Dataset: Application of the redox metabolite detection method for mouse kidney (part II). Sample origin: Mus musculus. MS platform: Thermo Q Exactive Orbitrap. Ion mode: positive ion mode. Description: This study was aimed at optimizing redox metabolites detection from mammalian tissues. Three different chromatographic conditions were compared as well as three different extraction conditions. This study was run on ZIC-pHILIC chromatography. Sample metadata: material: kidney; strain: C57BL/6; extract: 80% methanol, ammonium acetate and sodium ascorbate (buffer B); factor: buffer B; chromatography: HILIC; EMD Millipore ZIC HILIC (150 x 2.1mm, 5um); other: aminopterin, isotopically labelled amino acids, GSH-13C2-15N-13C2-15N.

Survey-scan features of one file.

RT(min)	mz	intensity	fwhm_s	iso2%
9.31	73.900	2.9e5	15	-
9.31	122.027	2.0e5	22	-
9.31	210.089	2.0e5	9	-
9.31	559.157	1.5e5	7	-
9.33	667.124	6.8e5	13	-
9.33	190.071	5.5e5	12	-
9.33	147.084	5.2e5	15	-
9.33	737.614	2.8e5	7	-
9.33	811.112	2.7e5	10	-
9.33	335.063	1.5e5	9	-
9.33	183.149	1.3e5	22	-
9.36	686.098	8.3e5	15	-
9.36	277.139	6.9e5	13	-
9.36	478.108	4.5e5	12	-
9.36	225.123	4.1e5	12	-
9.36	267.097	3.3e5	18	-
9.36	177.123	3.2e5	12	-
9.36	116.034	2.9e5	10	-
9.36	184.181	2.8e5	12	-
9.36	244.165	1.8e5	15	-
9.36	120.044	1.3e5	10	-
9.36	235.128	1.3e5	7	-
9.38	169.058	6.8e5	20	-
9.38	130.159	5.5e5	48	-
9.38	190.107	4.2e5	44	-
9.38	301.114	2.7e5	10	-
9.38	888.814	2.2e5	7	-
9.38	460.194	2.2e5	13	-
9.38	327.067	2.0e5	9	-
9.38	186.149	1.7e5	15	-
9.38	169.986	1.5e5	9	-
9.38	806.569	1.5e5	23	-
9.38	792.590	1.5e5	23	-
9.38	760.583	1.2e5	25	-
9.41	342.140	9.7e5	13	-
9.41	137.046	6.1e5	7	-
9.41	288.074	5.7e5	15	-
9.41	173.092	4.2e5	15	-
9.41	276.155	3.4e5	15	-
9.41	160.133	3.3e5	9	-
